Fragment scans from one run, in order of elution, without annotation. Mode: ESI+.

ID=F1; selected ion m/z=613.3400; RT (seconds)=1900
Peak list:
384.3661 <13.9%>
468.1152 <15.9%>
507.1649 <15.5%>
515.4759 <17.7%>
523.0618 <23.3%>
544.7762 <19.1%>
545.4003 <39.1%>
569.3031 <18.0%>
569.9349 <15.2%>
584.8522 <16.3%>
594.5060 <16.2%>
595.2379 <100.0%>
596.1052 <30.7%>
597.2549 <23.4%>
$$$$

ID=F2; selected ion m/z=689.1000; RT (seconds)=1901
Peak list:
372.1701 <19.2%>
381.9234 <15.4%>
423.2980 <22.3%>
447.2015 <20.3%>
524.3370 <25.7%>
566.3639 <42.7%>
577.0508 <39.4%>
585.8813 <24.2%>
589.5561 <19.8%>
594.1781 <19.4%>
619.9587 <17.2%>
670.6600 <40.2%>
671.3000 <100.0%>
672.1974 <20.1%>
$$$$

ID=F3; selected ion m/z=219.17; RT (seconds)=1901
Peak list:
161.0438 <7.0%>
161.9269 <4.2%>
174.1224 <5.3%>
175.2093 <4.5%>
175.9697 <3.4%>
176.9870 <14.2%>
177.9959 <5.2%>
188.0940 <3.9%>
189.0691 <7.7%>
190.9659 <7.0%>
201.1002 <14.3%>
202.1073 <10.6%>
203.0709 <100.0%>
204.0788 <3.4%>
$$$$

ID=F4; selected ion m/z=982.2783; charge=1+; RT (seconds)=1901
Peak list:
356.8959 <80.0%>
540.3418 <57.1%>
541.8354 <48.4%>
548.8902 <62.3%>
634.3117 <60.5%>
682.3018 <51.6%>
717.2147 <61.2%>
811.6976 <93.1%>
819.4810 <48.1%>
826.1382 <59.4%>
860.5067 <69.8%>
944.2596 <54.4%>
963.4981 <100.0%>
972.7632 <59.3%>
$$$$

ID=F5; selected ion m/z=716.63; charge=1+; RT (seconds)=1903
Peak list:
358.1666 <19.5%>
363.2327 <26.8%>
388.2334 <20.1%>
419.1364 <26.1%>
507.2215 <26.0%>
588.4836 <20.3%>
598.5408 <33.3%>
648.9200 <29.2%>
656.3523 <26.0%>
670.6396 <31.1%>
672.2815 <20.7%>
673.7070 <25.7%>
696.7535 <19.8%>
698.3065 <100.0%>
$$$$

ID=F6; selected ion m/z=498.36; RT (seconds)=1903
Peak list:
345.3232 <6.4%>
370.2025 <7.0%>
388.3157 <10.2%>
401.1704 <5.5%>
437.1747 <7.6%>
438.3789 <100.0%>
452.5423 <6.8%>
454.1419 <10.5%>
455.0352 <11.4%>
456.1840 <7.9%>
470.2244 <15.5%>
479.7060 <8.9%>
480.2808 <80.6%>
481.1078 <22.7%>
$$$$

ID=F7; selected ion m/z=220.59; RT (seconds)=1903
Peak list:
150.1837 <10.5%>
161.1223 <15.3%>
162.0448 <42.5%>
163.0064 <15.7%>
176.1517 <22.0%>
177.0074 <21.8%>
178.1035 <37.9%>
179.0417 <30.4%>
192.1536 <28.3%>
193.0986 <10.8%>
202.1672 <100.0%>
203.0071 <77.7%>
204.0276 <59.7%>
204.9738 <11.8%>
$$$$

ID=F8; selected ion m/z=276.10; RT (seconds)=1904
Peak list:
176.0794 <21.8%>
203.2034 <13.7%>
216.0468 <23.8%>
217.0773 <17.3%>
229.9998 <29.6%>
232.1849 <25.3%>
233.0965 <13.0%>
240.1195 <16.1%>
244.0230 <12.7%>
245.1684 <14.7%>
248.1687 <29.9%>
257.1233 <19.1%>
258.1698 <100.0%>
259.2453 <23.9%>
$$$$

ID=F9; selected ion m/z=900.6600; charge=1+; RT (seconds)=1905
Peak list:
352.1756 <20.1%>
462.1829 <31.4%>
470.4048 <19.9%>
487.4095 <56.5%>
509.2044 <22.2%>
583.4745 <25.7%>
630.0873 <20.9%>
699.3677 <29.9%>
727.5718 <26.5%>
754.6046 <100.0%>
796.3619 <22.4%>
841.5085 <27.7%>
862.6786 <42.0%>
882.1778 <18.8%>
$$$$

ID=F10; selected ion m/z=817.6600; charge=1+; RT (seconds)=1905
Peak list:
457.2161 <35.6%>
496.9927 <59.3%>
649.5043 <99.0%>
657.4969 <35.0%>
673.8809 <34.7%>
697.5820 <36.8%>
749.3365 <58.9%>
759.5748 <72.4%>
770.8389 <97.3%>
772.7946 <75.8%>
775.2829 <65.5%>
781.2847 <47.8%>
796.5486 <50.7%>
799.3600 <100.0%>
$$$$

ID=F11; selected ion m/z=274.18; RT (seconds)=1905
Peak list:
202.1958 <16.0%>
214.0723 <20.3%>
215.0270 <25.7%>
216.0649 <29.5%>
218.2206 <18.0%>
228.1380 <32.6%>
229.1634 <18.3%>
230.2041 <43.5%>
231.0478 <25.1%>
232.2272 <50.1%>
233.1549 <16.7%>
246.2269 <53.0%>
256.1332 <100.0%>
257.2583 <44.0%>
$$$$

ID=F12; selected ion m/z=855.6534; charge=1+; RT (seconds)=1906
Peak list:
367.6732 <28.7%>
380.2291 <21.5%>
398.0641 <25.0%>
458.3084 <38.4%>
489.2318 <30.6%>
518.3158 <37.1%>
578.3130 <40.2%>
681.2307 <21.0%>
696.3093 <22.5%>
796.3622 <60.2%>
810.2454 <100.0%>
812.1685 <25.9%>
838.3734 <21.0%>
839.0815 <37.7%>
$$$$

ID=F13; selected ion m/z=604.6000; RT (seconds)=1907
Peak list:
442.1379 <45.9%>
488.4969 <64.2%>
509.3212 <30.8%>
519.0706 <42.6%>
535.6602 <41.5%>
536.6303 <38.3%>
542.2240 <25.0%>
558.0286 <35.7%>
560.1134 <35.0%>
562.3994 <37.9%>
576.1775 <26.8%>
586.0788 <100.0%>
587.1482 <44.2%>
595.8064 <48.6%>
$$$$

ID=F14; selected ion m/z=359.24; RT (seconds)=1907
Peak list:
243.1695 <12.5%>
287.1426 <14.5%>
300.2038 <17.5%>
301.1961 <18.7%>
314.2188 <13.1%>
315.0444 <27.3%>
315.9764 <15.3%>
317.0915 <13.0%>
318.2613 <12.5%>
330.1672 <15.6%>
331.0587 <19.5%>
332.1992 <25.6%>
341.1921 <100.0%>
342.1692 <77.0%>
$$$$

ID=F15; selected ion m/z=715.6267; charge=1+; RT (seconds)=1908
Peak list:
349.3873 <26.2%>
359.2792 <35.2%>
456.1148 <39.4%>
536.8750 <39.4%>
635.9926 <45.1%>
646.8693 <28.5%>
655.3639 <25.0%>
656.3011 <26.4%>
669.3102 <54.2%>
671.1099 <67.1%>
672.9839 <26.4%>
683.3320 <26.9%>
697.3483 <100.0%>
698.4017 <38.9%>
$$$$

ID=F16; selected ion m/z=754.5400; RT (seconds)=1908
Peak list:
436.9879 <3.5%>
565.5013 <4.6%>
571.3330 <19.2%>
627.5449 <6.3%>
635.3326 <4.2%>
649.2258 <3.5%>
659.1979 <4.8%>
680.1317 <7.3%>
695.3593 <100.0%>
718.6593 <3.9%>
726.5037 <3.9%>
735.5652 <4.3%>
736.3019 <14.0%>
737.5530 <3.2%>
$$$$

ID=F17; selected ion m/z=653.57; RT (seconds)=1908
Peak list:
200.9611 <28.9%>
345.1846 <29.2%>
352.3149 <46.0%>
401.4615 <62.9%>
486.2595 <25.8%>
506.4654 <30.3%>
585.3282 <50.0%>
586.3799 <34.7%>
609.2311 <26.9%>
610.1771 <27.8%>
617.3209 <65.3%>
625.0364 <40.2%>
635.1780 <100.0%>
636.3258 <87.5%>
$$$$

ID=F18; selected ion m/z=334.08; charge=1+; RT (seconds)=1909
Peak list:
220.2652 <10.8%>
271.1600 <12.3%>
272.1500 <14.3%>
275.2288 <11.1%>
286.9536 <12.3%>
288.1783 <27.7%>
289.1911 <18.5%>
290.2162 <22.7%>
291.1740 <13.7%>
292.1052 <14.4%>
302.1210 <13.3%>
306.2010 <23.0%>
315.1893 <34.7%>
316.1052 <100.0%>
$$$$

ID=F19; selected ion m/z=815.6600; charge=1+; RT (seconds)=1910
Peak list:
314.0179 <11.2%>
377.3387 <11.8%>
504.4975 <35.5%>
539.1028 <26.6%>
543.7513 <20.2%>
669.1829 <35.9%>
672.1593 <14.7%>
717.1682 <16.2%>
757.3967 <100.0%>
771.3047 <31.2%>
773.2755 <43.1%>
775.2221 <10.9%>
797.3762 <23.4%>
798.1518 <27.8%>
$$$$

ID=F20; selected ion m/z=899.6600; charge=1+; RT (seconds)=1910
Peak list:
481.1987 <25.9%>
493.3406 <25.9%>
509.4016 <25.8%>
515.3090 <57.3%>
524.2965 <46.1%>
538.3058 <36.2%>
616.4891 <26.6%>
709.1271 <51.9%>
814.1772 <100.0%>
831.3050 <32.4%>
853.1777 <22.4%>
863.4077 <45.8%>
881.0807 <41.8%>
881.6206 <72.6%>
$$$$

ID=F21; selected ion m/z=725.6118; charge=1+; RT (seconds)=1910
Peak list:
220.0553 <26.4%>
431.0206 <100.0%>
432.3344 <81.2%>
446.4246 <37.3%>
447.3946 <20.8%>
449.1070 <25.6%>
473.2706 <36.5%>
474.6992 <19.3%>
475.9830 <25.7%>
539.3055 <24.1%>
680.1138 <62.3%>
683.5486 <52.2%>
684.2142 <28.3%>
708.1594 <46.8%>
$$$$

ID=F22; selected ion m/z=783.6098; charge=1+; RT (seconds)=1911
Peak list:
228.0376 <20.4%>
375.0967 <19.2%>
381.3878 <31.7%>
417.8864 <22.0%>
451.1603 <19.7%>
527.3814 <15.1%>
543.1316 <18.5%>
554.3124 <23.4%>
714.9698 <30.0%>
720.7339 <25.4%>
724.3300 <23.7%>
726.3796 <22.4%>
755.2972 <22.7%>
765.3626 <100.0%>
$$$$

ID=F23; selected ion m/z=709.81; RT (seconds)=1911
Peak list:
345.0885 <24.8%>
358.3045 <32.3%>
373.1971 <27.3%>
471.3130 <34.0%>
502.0942 <26.1%>
576.9510 <29.7%>
592.3349 <36.4%>
607.0104 <27.5%>
641.0543 <34.9%>
641.9744 <28.2%>
650.4305 <27.4%>
664.5504 <60.7%>
691.2874 <100.0%>
692.1477 <67.2%>
$$$$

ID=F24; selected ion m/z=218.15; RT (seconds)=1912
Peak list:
125.9204 <21.7%>
158.9796 <24.9%>
162.1335 <29.4%>
174.0788 <17.4%>
175.1567 <55.7%>
176.1209 <57.6%>
177.1137 <66.7%>
185.9119 <17.3%>
188.0734 <41.9%>
190.1800 <43.9%>
191.0789 <22.7%>
200.0034 <94.7%>
201.0509 <100.0%>
203.0202 <38.5%>
$$$$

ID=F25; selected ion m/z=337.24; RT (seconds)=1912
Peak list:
275.1754 <16.3%>
277.2794 <20.9%>
278.7640 <15.4%>
280.0726 <21.3%>
291.1819 <22.0%>
292.1787 <39.1%>
293.1473 <29.4%>
295.1898 <29.5%>
301.2361 <33.2%>
309.1863 <38.8%>
310.1913 <23.1%>
319.1183 <85.8%>
320.1378 <100.0%>
322.1315 <20.1%>
$$$$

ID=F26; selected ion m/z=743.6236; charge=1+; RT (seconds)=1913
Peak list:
302.3412 <31.1%>
389.0390 <25.8%>
419.4293 <23.3%>
443.4432 <36.6%>
489.2925 <40.6%>
566.0969 <25.4%>
606.1607 <27.5%>
669.1556 <27.7%>
701.3715 <39.9%>
707.0921 <44.8%>
715.3649 <37.4%>
725.3418 <100.0%>
725.9545 <28.9%>
726.5544 <64.6%>
$$$$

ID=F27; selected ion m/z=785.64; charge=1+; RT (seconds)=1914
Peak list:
419.2094 <37.8%>
604.8456 <25.5%>
648.8616 <40.7%>
659.2239 <36.8%>
666.7869 <44.9%>
670.2974 <38.0%>
683.1258 <100.0%>
683.6564 <26.6%>
711.4577 <54.0%>
716.9524 <39.0%>
725.5803 <77.9%>
741.5934 <25.5%>
743.4366 <80.9%>
767.5162 <71.4%>
$$$$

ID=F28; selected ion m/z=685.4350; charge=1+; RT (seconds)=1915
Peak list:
520.1407 <41.0%>
525.2260 <35.1%>
580.3878 <36.7%>
590.9730 <43.2%>
617.0654 <50.6%>
639.0701 <33.3%>
641.2930 <56.4%>
642.0554 <57.2%>
652.5060 <60.4%>
653.3713 <37.6%>
655.4186 <57.1%>
666.6920 <84.5%>
667.3289 <100.0%>
668.4913 <79.9%>
$$$$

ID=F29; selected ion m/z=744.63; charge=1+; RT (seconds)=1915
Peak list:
264.3253 <35.8%>
366.1172 <47.2%>
379.2347 <43.6%>
386.0204 <47.0%>
413.2826 <42.3%>
441.5247 <40.3%>
542.2054 <48.2%>
659.2933 <41.3%>
664.9145 <34.9%>
700.3912 <68.7%>
709.3124 <41.8%>
726.2114 <100.0%>
726.9062 <34.9%>
727.6885 <45.9%>
$$$$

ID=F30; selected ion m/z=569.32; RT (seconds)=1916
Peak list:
428.3405 <3.0%>
443.0304 <2.6%>
508.1091 <3.7%>
510.2864 <3.2%>
511.3979 <2.8%>
522.8533 <5.2%>
525.0123 <4.8%>
525.6538 <3.1%>
526.3101 <3.4%>
528.3104 <2.7%>
550.4123 <5.2%>
551.1748 <17.7%>
552.4035 <9.1%>
569.3243 <100.0%>
$$$$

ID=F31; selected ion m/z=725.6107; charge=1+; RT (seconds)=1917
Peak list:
431.0116 <100.0%>
445.2659 <8.6%>
449.0389 <48.5%>
559.1933 <10.0%>
565.3365 <10.3%>
573.2226 <14.4%>
595.2139 <7.5%>
605.0541 <7.0%>
657.3050 <9.7%>
667.7526 <8.4%>
679.0765 <21.6%>
681.2755 <23.3%>
707.1842 <15.6%>
708.3121 <18.2%>
$$$$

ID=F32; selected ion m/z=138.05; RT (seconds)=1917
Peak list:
55.9538 <10.4%>
79.8801 <9.2%>
94.9442 <12.6%>
96.0851 <64.7%>
107.8806 <5.6%>
109.1184 <4.7%>
109.9016 <63.0%>
110.9068 <55.8%>
119.9464 <51.2%>
121.0606 <100.0%>
$$$$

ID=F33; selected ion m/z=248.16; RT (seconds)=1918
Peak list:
176.1066 <19.0%>
177.9411 <22.3%>
188.0096 <12.9%>
189.0928 <28.3%>
190.1062 <11.6%>
192.1222 <12.1%>
202.0744 <21.3%>
203.1514 <16.7%>
206.0920 <33.4%>
207.1107 <17.9%>
220.1468 <26.1%>
230.1351 <100.0%>
231.2415 <44.1%>
233.0774 <18.6%>
$$$$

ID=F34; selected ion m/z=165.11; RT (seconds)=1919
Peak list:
122.0862 <2.5%>
122.9963 <16.9%>
123.9804 <100.0%>
136.9463 <10.7%>
138.0777 <5.7%>
147.0581 <21.5%>
148.1200 <89.7%>
$$$$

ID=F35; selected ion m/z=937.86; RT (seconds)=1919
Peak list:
338.1512 <34.1%>
465.4240 <35.8%>
588.5010 <45.3%>
639.3766 <100.0%>
698.4724 <40.4%>
796.0723 <29.8%>
850.8893 <36.2%>
852.6167 <40.7%>
854.6492 <37.0%>
857.3149 <31.8%>
869.2078 <72.4%>
891.1302 <41.5%>
891.7813 <23.4%>
900.9307 <63.3%>
$$$$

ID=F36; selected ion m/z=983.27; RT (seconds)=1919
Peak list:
281.0894 <41.8%>
325.3871 <49.1%>
341.1119 <27.4%>
355.1652 <100.0%>
504.7368 <31.3%>
595.3997 <60.3%>
597.4921 <49.7%>
658.4492 <37.3%>
742.1294 <62.7%>
847.2829 <42.0%>
894.5388 <73.0%>
919.2838 <55.2%>
937.3416 <59.9%>
951.6544 <35.0%>
$$$$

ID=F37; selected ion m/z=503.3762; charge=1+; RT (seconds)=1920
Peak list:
358.1793 <8.8%>
391.2817 <23.5%>
403.2640 <10.9%>
405.7979 <9.2%>
445.0483 <20.7%>
457.1699 <9.1%>
460.2159 <20.5%>
461.4478 <9.0%>
471.2064 <9.9%>
475.2785 <9.2%>
476.1164 <10.8%>
485.1177 <50.5%>
486.3268 <13.2%>
487.2941 <100.0%>
$$$$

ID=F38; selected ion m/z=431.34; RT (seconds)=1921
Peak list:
308.0770 <9.0%>
343.3959 <12.6%>
362.7197 <30.0%>
385.0548 <7.5%>
386.2050 <14.8%>
387.1920 <14.3%>
388.2412 <8.3%>
389.1041 <9.6%>
399.2971 <6.7%>
403.2439 <7.3%>
404.3268 <6.7%>
413.1789 <100.0%>
414.1757 <28.0%>
414.9160 <8.8%>
$$$$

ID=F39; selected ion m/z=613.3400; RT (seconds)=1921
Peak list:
236.1672 <14.6%>
372.0717 <20.4%>
397.8033 <20.7%>
475.1795 <31.2%>
499.9079 <25.2%>
544.9915 <24.3%>
549.9810 <29.4%>
555.6637 <18.5%>
568.3909 <20.6%>
569.2523 <100.0%>
570.3599 <32.7%>
585.1729 <35.7%>
595.2643 <36.7%>
596.2194 <48.2%>
$$$$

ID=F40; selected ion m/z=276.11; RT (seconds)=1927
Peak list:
139.0862 <17.1%>
147.0265 <8.4%>
149.0000 <5.0%>
234.9556 <100.0%>
249.0000 <6.5%>
259.0527 <11.7%>
261.1945 <20.1%>
$$$$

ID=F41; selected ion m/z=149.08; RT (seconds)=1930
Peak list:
81.0593 <15.1%>
82.9175 <4.8%>
93.0257 <16.3%>
107.0801 <30.6%>
107.9177 <65.5%>
109.0455 <24.4%>
121.0388 <95.7%>
122.0522 <100.0%>
131.0007 <16.3%>
132.0367 <24.2%>
140.1768 <6.3%>
$$$$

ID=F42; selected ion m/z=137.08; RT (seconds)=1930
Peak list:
67.9487 <3.5%>
92.8888 <1.0%>
94.8780 <100.0%>
95.8732 <10.1%>
96.9951 <2.2%>
108.9162 <4.5%>
109.9202 <16.9%>
119.9565 <14.6%>
$$$$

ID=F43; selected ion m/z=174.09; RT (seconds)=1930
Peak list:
92.0459 <1.8%>
113.8630 <1.6%>
131.8948 <3.8%>
132.9252 <100.0%>
146.0762 <2.7%>
147.0253 <11.8%>
149.0470 <5.0%>
157.0184 <2.6%>
$$$$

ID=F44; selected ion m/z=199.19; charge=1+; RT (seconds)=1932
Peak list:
83.8985 <50.4%>
85.9255 <39.6%>
99.8988 <36.7%>
106.9170 <42.8%>
108.1420 <44.0%>
114.9774 <46.7%>
122.1020 <43.0%>
125.9984 <27.5%>
127.9874 <27.2%>
143.1655 <38.7%>
157.0525 <37.9%>
171.0238 <100.0%>
172.0829 <36.2%>
180.8970 <75.2%>
$$$$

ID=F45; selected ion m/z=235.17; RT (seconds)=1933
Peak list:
111.9601 <2.8%>
123.1526 <5.2%>
124.8344 <3.4%>
151.0191 <11.6%>
152.1869 <5.1%>
161.0490 <2.8%>
175.1342 <2.7%>
179.1739 <100.0%>
189.0944 <15.5%>
192.0462 <5.6%>
193.1618 <8.4%>
194.1209 <3.9%>
217.2254 <16.3%>
220.1656 <4.4%>
$$$$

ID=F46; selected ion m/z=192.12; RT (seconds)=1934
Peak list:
59.9429 <12.4%>
95.0451 <5.7%>
109.9198 <100.0%>
112.0108 <5.3%>
132.9849 <9.5%>
149.0298 <17.9%>
149.9928 <25.1%>
151.0432 <42.2%>
152.0221 <10.8%>
164.0354 <16.3%>
165.1059 <30.5%>
173.9954 <8.8%>
175.0992 <25.8%>
176.9388 <6.9%>
$$$$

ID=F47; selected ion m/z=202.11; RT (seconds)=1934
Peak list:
83.0085 <3.1%>
111.9856 <2.9%>
118.9998 <3.0%>
131.8480 <2.8%>
134.0117 <3.4%>
156.0270 <3.7%>
160.1451 <8.9%>
160.9808 <100.0%>
162.1578 <11.5%>
169.9740 <2.5%>
172.8766 <2.7%>
174.0202 <7.4%>
174.9981 <25.9%>
185.1340 <10.6%>
$$$$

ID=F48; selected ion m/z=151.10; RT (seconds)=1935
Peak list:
68.9365 <3.4%>
83.0057 <4.4%>
85.0015 <1.8%>
95.0493 <9.0%>
97.9671 <1.9%>
109.0102 <16.5%>
109.9339 <78.0%>
110.9625 <100.0%>
121.9299 <4.4%>
123.0537 <18.3%>
123.9912 <53.1%>
133.0288 <8.1%>
133.8938 <30.7%>
135.9328 <2.7%>
$$$$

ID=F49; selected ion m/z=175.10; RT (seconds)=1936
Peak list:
82.9826 <3.3%>
93.1075 <5.4%>
107.0293 <13.6%>
109.0093 <3.6%>
131.1474 <6.6%>
133.0301 <23.0%>
134.0154 <100.0%>
135.0703 <24.8%>
146.1428 <2.7%>
147.0886 <41.2%>
147.9863 <36.6%>
157.1165 <21.1%>
158.0838 <13.2%>
160.0400 <7.3%>
$$$$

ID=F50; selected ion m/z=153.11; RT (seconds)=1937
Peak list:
84.0380 <8.4%>
84.9560 <6.0%>
94.9212 <4.6%>
97.0121 <8.4%>
107.0908 <10.5%>
109.9183 <59.7%>
111.0180 <52.3%>
111.9297 <100.0%>
124.0445 <8.8%>
124.9160 <30.4%>
125.9701 <37.4%>
134.9759 <36.8%>
136.0170 <45.5%>
138.0663 <7.6%>
$$$$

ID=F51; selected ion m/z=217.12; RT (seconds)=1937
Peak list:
121.9237 <10.2%>
133.1059 <12.6%>
135.1259 <14.4%>
145.1403 <8.3%>
161.1450 <8.2%>
171.1456 <14.5%>
175.0258 <100.0%>
176.0419 <41.1%>
176.9906 <23.0%>
188.9365 <34.5%>
190.1588 <23.5%>
199.1223 <18.6%>
200.0000 <19.3%>
202.1726 <13.6%>
$$$$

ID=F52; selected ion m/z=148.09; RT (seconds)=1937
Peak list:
83.0303 <4.7%>
87.9601 <3.8%>
90.8869 <3.6%>
106.9149 <100.0%>
119.1261 <7.0%>
120.9624 <41.1%>
130.0482 <2.5%>
131.0147 <8.5%>
133.0230 <15.4%>
$$$$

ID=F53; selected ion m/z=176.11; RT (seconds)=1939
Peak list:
81.9125 <100.0%>
82.9495 <3.8%>
95.0966 <8.5%>
105.0229 <5.8%>
108.0645 <9.7%>
120.0308 <9.3%>
133.0185 <6.6%>
134.0694 <20.0%>
134.9776 <66.8%>
136.1420 <24.2%>
147.9868 <28.0%>
149.0860 <44.4%>
158.9603 <6.3%>
161.0797 <14.2%>
$$$$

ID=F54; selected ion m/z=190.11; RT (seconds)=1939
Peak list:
110.8459 <6.9%>
119.9284 <7.9%>
121.9619 <18.8%>
135.8240 <21.3%>
147.0435 <12.6%>
148.1591 <47.4%>
149.0453 <100.0%>
150.1183 <48.4%>
161.1404 <10.9%>
162.1921 <74.6%>
162.9840 <94.1%>
171.9763 <13.7%>
173.1608 <78.1%>
174.8692 <6.7%>
$$$$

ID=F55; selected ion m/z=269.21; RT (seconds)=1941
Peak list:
97.0893 <19.4%>
111.0862 <51.5%>
128.8623 <18.7%>
156.9584 <18.9%>
207.1579 <16.2%>
209.1660 <19.9%>
212.0054 <34.1%>
213.1073 <100.0%>
227.2679 <38.6%>
229.2036 <25.9%>
241.0128 <88.4%>
251.0907 <78.3%>
252.0380 <18.0%>
252.7999 <33.1%>
$$$$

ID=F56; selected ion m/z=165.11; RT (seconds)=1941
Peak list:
81.9367 <6.9%>
97.0833 <5.8%>
109.0082 <20.0%>
109.9826 <8.6%>
112.0788 <4.8%>
119.1025 <18.1%>
122.1183 <13.7%>
123.0232 <30.8%>
123.9265 <16.1%>
136.0464 <16.2%>
137.0087 <100.0%>
138.1093 <35.7%>
147.0855 <30.3%>
148.0741 <27.5%>
$$$$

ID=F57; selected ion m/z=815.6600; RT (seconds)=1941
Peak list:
505.1178 <19.9%>
520.9752 <35.8%>
697.6658 <32.8%>
757.5646 <100.0%>
773.2092 <11.3%>
$$$$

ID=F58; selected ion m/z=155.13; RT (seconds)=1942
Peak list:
72.0892 <23.8%>
80.9839 <8.0%>
83.9783 <9.6%>
99.1010 <10.8%>
108.9445 <59.8%>
109.8413 <11.8%>
112.0397 <60.5%>
113.0849 <67.5%>
114.0053 <100.0%>
123.1657 <8.0%>
126.9245 <22.6%>
128.0125 <8.3%>
137.1818 <52.2%>
138.0279 <57.1%>
$$$$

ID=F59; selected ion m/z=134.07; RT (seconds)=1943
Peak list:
74.0486 <6.3%>
78.8845 <3.5%>
79.9674 <3.8%>
92.1020 <8.6%>
93.9716 <9.0%>
104.0698 <7.5%>
106.9873 <100.0%>
119.1464 <27.2%>
$$$$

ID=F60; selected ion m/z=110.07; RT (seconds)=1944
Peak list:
67.9556 <6.3%>
68.9297 <63.5%>
80.8902 <20.1%>
81.8870 <51.1%>
82.9608 <100.0%>
92.0719 <19.1%>
92.9151 <23.3%>
93.8928 <4.3%>
$$$$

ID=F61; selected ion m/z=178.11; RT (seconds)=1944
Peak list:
110.0422 <18.0%>
111.0565 <9.4%>
120.0923 <4.3%>
122.1499 <9.4%>
125.0757 <4.7%>
130.9358 <5.7%>
131.9857 <4.7%>
136.0261 <70.9%>
136.9956 <100.0%>
138.0646 <15.8%>
150.0313 <34.2%>
151.1841 <8.0%>
160.0566 <11.7%>
161.0067 <95.4%>
$$$$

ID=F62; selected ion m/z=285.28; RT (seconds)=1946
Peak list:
163.1429 <15.1%>
202.1029 <28.6%>
213.1788 <27.2%>
215.2438 <15.7%>
225.1168 <58.9%>
226.9602 <19.6%>
228.0521 <15.5%>
228.9633 <28.2%>
239.0771 <34.2%>
243.0825 <62.1%>
257.1685 <36.0%>
258.1275 <22.0%>
267.0997 <100.0%>
268.2477 <25.0%>
$$$$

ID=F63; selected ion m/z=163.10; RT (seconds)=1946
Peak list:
81.1093 <10.2%>
95.0441 <21.0%>
107.0418 <10.2%>
117.1448 <21.2%>
119.0694 <7.5%>
119.9432 <17.1%>
120.9547 <93.0%>
122.0137 <90.7%>
122.8432 <21.0%>
133.0416 <8.2%>
134.9958 <100.0%>
136.0114 <65.2%>
145.0144 <32.2%>
146.0004 <21.0%>
$$$$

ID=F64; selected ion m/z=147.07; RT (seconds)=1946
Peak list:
66.0458 <2.4%>
79.9712 <2.4%>
90.8952 <15.1%>
93.1193 <2.0%>
105.0259 <61.8%>
106.0071 <54.3%>
119.1493 <100.0%>
119.9218 <84.0%>
129.0074 <24.1%>
132.0053 <6.7%>
$$$$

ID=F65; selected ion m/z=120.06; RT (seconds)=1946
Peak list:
68.0590 <7.7%>
74.0833 <2.1%>
78.0904 <9.4%>
91.0899 <5.2%>
91.9483 <5.8%>
92.9505 <100.0%>
102.0531 <3.5%>
104.9441 <10.2%>
$$$$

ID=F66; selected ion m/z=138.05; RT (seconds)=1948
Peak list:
68.0699 <3.4%>
68.9286 <12.5%>
80.9574 <4.7%>
81.9100 <4.4%>
84.0172 <4.0%>
91.8900 <6.0%>
95.1058 <50.6%>
95.9243 <100.0%>
97.0038 <60.2%>
110.0419 <51.8%>
110.9408 <25.5%>
120.0572 <14.4%>
121.0688 <27.8%>
123.0354 <3.3%>
$$$$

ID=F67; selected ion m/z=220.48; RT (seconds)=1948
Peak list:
111.8911 <25.4%>
163.0295 <34.8%>
175.0183 <25.8%>
178.0497 <54.2%>
179.1900 <34.8%>
179.9951 <16.9%>
189.0985 <15.6%>
191.9029 <49.5%>
193.1055 <32.6%>
201.9258 <48.4%>
203.1700 <100.0%>
203.9632 <26.4%>
205.0939 <16.2%>
206.1089 <25.2%>
$$$$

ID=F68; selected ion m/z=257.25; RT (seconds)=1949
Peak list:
171.0571 <28.3%>
177.0122 <26.5%>
187.0927 <24.0%>
195.1140 <26.3%>
201.1237 <41.4%>
202.2247 <31.6%>
211.0520 <90.6%>
211.8643 <20.1%>
215.2183 <44.4%>
216.1009 <29.6%>
229.0989 <100.0%>
230.1527 <51.4%>
239.1438 <43.3%>
240.2095 <22.4%>
$$$$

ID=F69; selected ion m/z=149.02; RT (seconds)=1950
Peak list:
80.8858 <2.4%>
82.9156 <4.3%>
93.0021 <20.6%>
94.8768 <4.4%>
105.9860 <2.5%>
107.0148 <26.8%>
108.0201 <36.6%>
109.0889 <5.8%>
116.9906 <2.2%>
120.9860 <100.0%>
122.0002 <44.6%>
130.9226 <5.7%>
132.0419 <6.3%>
133.0759 <18.8%>
$$$$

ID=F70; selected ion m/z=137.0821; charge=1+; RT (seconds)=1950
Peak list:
68.0948 <1.3%>
81.0026 <5.5%>
90.9848 <1.4%>
93.0477 <2.5%>
94.9220 <100.0%>
95.9497 <6.0%>
97.0675 <1.4%>
108.9845 <18.5%>
109.9186 <20.0%>
119.0338 <2.0%>
120.0428 <12.9%>
122.0452 <1.2%>
$$$$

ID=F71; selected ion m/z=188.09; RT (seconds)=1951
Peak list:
106.0268 <12.6%>
110.9850 <8.2%>
128.1242 <12.1%>
133.9435 <15.5%>
135.0067 <8.1%>
144.9198 <15.1%>
146.1627 <8.1%>
146.9501 <100.0%>
147.9422 <24.9%>
158.9635 <12.4%>
160.0598 <68.7%>
161.0755 <81.9%>
170.0077 <47.7%>
173.0418 <58.7%>
$$$$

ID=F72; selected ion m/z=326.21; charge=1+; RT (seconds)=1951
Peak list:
255.2532 <6.1%>
266.0777 <9.0%>
268.3170 <8.9%>
269.1280 <84.3%>
270.2482 <100.0%>
282.2323 <9.7%>
282.8351 <6.4%>
283.3417 <11.4%>
285.2038 <12.6%>
295.1705 <4.8%>
298.2782 <25.9%>
307.7062 <13.0%>
308.2129 <20.4%>
309.1242 <7.8%>
$$$$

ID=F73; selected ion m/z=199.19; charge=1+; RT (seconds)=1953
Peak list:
87.0642 <12.5%>
98.1251 <20.5%>
100.1182 <14.9%>
121.1551 <26.9%>
129.1514 <32.7%>
134.9037 <10.4%>
155.0138 <25.6%>
156.9742 <48.2%>
159.0734 <10.7%>
163.2111 <18.4%>
170.9695 <100.0%>
172.0104 <32.5%>
180.9447 <33.6%>
181.9718 <35.5%>
$$$$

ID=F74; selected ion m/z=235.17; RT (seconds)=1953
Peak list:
141.1397 <1.6%>
149.1146 <3.3%>
157.0623 <3.1%>
162.9819 <3.7%>
164.9951 <3.7%>
179.0391 <100.0%>
188.8208 <5.4%>
190.0789 <1.9%>
191.1285 <5.3%>
193.1321 <3.8%>
195.1311 <1.9%>
207.1353 <22.0%>
216.9659 <14.2%>
220.1644 <2.3%>
$$$$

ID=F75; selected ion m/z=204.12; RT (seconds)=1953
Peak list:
133.0075 <12.2%>
145.9474 <20.8%>
148.1579 <33.8%>
149.0107 <10.7%>
151.0770 <14.1%>
158.0430 <24.9%>
161.0838 <23.0%>
162.1007 <26.8%>
163.1215 <100.0%>
168.1925 <18.6%>
176.0711 <58.3%>
177.0721 <14.2%>
186.0259 <19.1%>
187.0693 <27.2%>
$$$$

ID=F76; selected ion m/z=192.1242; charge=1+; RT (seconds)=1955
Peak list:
108.9601 <18.6%>
109.8944 <100.0%>
119.0679 <15.0%>
121.9383 <12.2%>
136.0214 <19.9%>
145.9073 <25.3%>
147.9251 <16.2%>
149.0542 <36.8%>
150.0805 <26.9%>
151.1003 <60.5%>
164.1253 <39.0%>
164.9592 <39.0%>
174.0673 <36.2%>
174.9502 <34.2%>
$$$$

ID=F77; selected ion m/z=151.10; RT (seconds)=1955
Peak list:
68.0498 <11.4%>
80.8925 <6.9%>
94.9841 <28.6%>
96.0671 <6.2%>
106.9105 <13.1%>
107.9768 <5.6%>
108.9773 <55.9%>
109.9186 <73.7%>
111.0497 <100.0%>
122.1073 <11.6%>
123.0454 <78.8%>
124.1124 <48.5%>
132.9469 <17.0%>
134.0036 <26.5%>
$$$$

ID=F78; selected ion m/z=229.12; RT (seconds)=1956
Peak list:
137.0744 <9.5%>
157.1417 <10.6%>
159.1704 <11.9%>
165.1763 <6.8%>
185.2308 <11.6%>
187.0379 <33.6%>
188.0263 <25.3%>
189.1822 <8.0%>
200.9901 <31.4%>
202.1762 <8.6%>
210.9918 <38.3%>
212.0777 <16.2%>
213.9854 <16.7%>
229.1227 <100.0%>
$$$$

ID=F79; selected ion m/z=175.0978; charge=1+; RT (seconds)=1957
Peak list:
106.8670 <27.6%>
119.1244 <14.4%>
121.1214 <4.8%>
129.0126 <11.4%>
131.9405 <7.4%>
132.9231 <42.8%>
134.0337 <91.6%>
134.9857 <44.0%>
145.0993 <5.9%>
146.9954 <100.0%>
148.0758 <42.5%>
157.0296 <18.4%>
158.1271 <24.1%>
160.0513 <16.1%>
$$$$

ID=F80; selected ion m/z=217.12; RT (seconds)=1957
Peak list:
111.0986 <8.4%>
133.1520 <11.6%>
149.0383 <17.7%>
157.0938 <16.0%>
158.0197 <13.8%>
161.1402 <8.7%>
171.1835 <27.7%>
173.1458 <14.3%>
175.0630 <100.0%>
176.1949 <31.3%>
189.0444 <31.3%>
190.1071 <12.1%>
199.1462 <41.7%>
200.0228 <17.1%>
$$$$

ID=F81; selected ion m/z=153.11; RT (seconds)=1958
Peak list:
69.9086 <11.7%>
95.0719 <19.8%>
96.0545 <9.3%>
97.0519 <11.9%>
107.0935 <24.8%>
108.9636 <14.9%>
110.0721 <61.2%>
111.0756 <42.2%>
112.0394 <100.0%>
123.9979 <14.4%>
125.0431 <27.3%>
126.0461 <22.2%>
134.9844 <56.6%>
136.1098 <70.4%>
$$$$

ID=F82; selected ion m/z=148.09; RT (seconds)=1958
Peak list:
94.8767 <10.0%>
106.0145 <15.5%>
106.8949 <93.1%>
119.9860 <100.0%>
120.9964 <67.2%>
129.9963 <31.7%>
133.0774 <39.9%>
$$$$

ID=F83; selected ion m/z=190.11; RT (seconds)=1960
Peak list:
108.0117 <14.3%>
110.9261 <27.1%>
121.0642 <7.5%>
134.1199 <16.5%>
136.0518 <7.7%>
147.9995 <30.0%>
149.0640 <100.0%>
149.9340 <67.3%>
161.0120 <12.5%>
162.0309 <52.1%>
163.0593 <87.6%>
172.1779 <14.3%>
173.0873 <33.3%>
175.0344 <21.9%>
$$$$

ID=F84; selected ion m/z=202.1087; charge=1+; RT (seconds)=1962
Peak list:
127.9774 <11.3%>
142.0662 <9.3%>
144.9725 <11.9%>
145.9451 <17.9%>
158.0020 <11.9%>
160.0472 <41.0%>
160.9570 <100.0%>
161.8601 <14.8%>
174.0796 <56.4%>
175.1707 <55.0%>
184.1444 <11.3%>
184.9242 <19.6%>
185.9111 <7.0%>
187.0708 <34.3%>
$$$$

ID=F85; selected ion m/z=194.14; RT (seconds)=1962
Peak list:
109.0648 <18.3%>
110.0576 <12.0%>
123.9814 <26.3%>
126.0541 <18.9%>
135.0253 <12.1%>
150.1306 <16.0%>
151.1172 <65.8%>
151.9871 <55.5%>
153.0531 <100.0%>
161.8905 <18.7%>
165.9279 <31.3%>
176.1868 <30.7%>
177.0192 <40.2%>
194.1423 <92.9%>
$$$$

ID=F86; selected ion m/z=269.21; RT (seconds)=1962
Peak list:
96.9683 <9.1%>
100.8645 <13.2%>
128.9349 <17.5%>
197.1193 <12.5%>
212.0144 <22.8%>
213.1098 <100.0%>
215.1322 <10.9%>
223.2785 <18.2%>
226.1343 <9.3%>
233.0562 <9.5%>
240.9839 <20.1%>
251.1441 <29.7%>
252.8906 <54.7%>
269.2070 <35.6%>
$$$$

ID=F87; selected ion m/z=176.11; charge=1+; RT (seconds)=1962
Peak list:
81.9583 <100.0%>
104.9056 <5.8%>
120.1157 <15.4%>
131.0528 <7.6%>
134.0320 <29.3%>
135.0678 <49.4%>
135.9943 <18.0%>
146.1113 <4.5%>
147.0725 <9.8%>
148.0547 <44.0%>
149.0981 <42.3%>
158.0383 <16.2%>
159.1087 <24.4%>
161.1222 <40.6%>
$$$$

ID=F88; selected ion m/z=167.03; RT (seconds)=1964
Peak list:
96.9653 <2.8%>
111.0098 <3.6%>
113.1548 <4.4%>
121.0989 <4.0%>
123.0474 <4.5%>
124.0755 <7.4%>
124.9486 <11.8%>
126.1198 <8.1%>
136.9265 <10.6%>
138.9985 <13.1%>
140.1773 <3.3%>
148.9398 <100.0%>
150.1522 <7.4%>
152.0605 <2.9%>
$$$$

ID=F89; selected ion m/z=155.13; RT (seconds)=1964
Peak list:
82.9258 <16.5%>
84.9109 <4.3%>
93.0596 <11.2%>
96.0850 <18.8%>
97.9082 <14.9%>
99.0379 <5.9%>
109.0080 <35.7%>
109.9889 <9.1%>
110.9525 <14.1%>
113.1196 <28.6%>
114.0526 <100.0%>
127.1084 <59.1%>
137.1206 <41.1%>
137.9229 <68.2%>
$$$$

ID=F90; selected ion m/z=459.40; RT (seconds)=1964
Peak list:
207.1171 <32.5%>
241.1193 <43.0%>
247.2531 <55.3%>
320.1517 <31.8%>
323.9660 <20.1%>
343.2852 <33.2%>
370.0407 <24.7%>
373.0352 <18.7%>
375.3009 <20.6%>
399.3352 <100.0%>
417.2947 <63.8%>
418.4147 <34.1%>
423.4509 <44.8%>
429.3197 <74.1%>
$$$$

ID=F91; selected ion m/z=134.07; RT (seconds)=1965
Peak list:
55.9615 <3.7%>
69.0569 <3.7%>
79.0423 <3.2%>
79.9803 <7.0%>
91.9900 <5.8%>
92.9949 <100.0%>
94.0356 <7.0%>
104.9579 <5.8%>
105.9109 <34.3%>
106.9298 <82.7%>
116.1141 <5.6%>
117.0034 <6.8%>
118.0624 <7.6%>
119.0205 <9.8%>
$$$$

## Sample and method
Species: Spheciospongia vesparium
Instrument: 7T LTQ FT Ultra, Thermo Fisher Scientific
Study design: Dissolved organic matter in reef seawater was profiled to test how sponge metabolism changes its composition. Seawater entering (inhalant) and exiting (exhalent) two Caribbean sponge species was compared with off reef seawater.
Method: reverse phase LC, positive ESI, FT-ICR
Treatment: inhalant reef water
Material: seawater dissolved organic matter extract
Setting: near-shore hard bottom reef
Project: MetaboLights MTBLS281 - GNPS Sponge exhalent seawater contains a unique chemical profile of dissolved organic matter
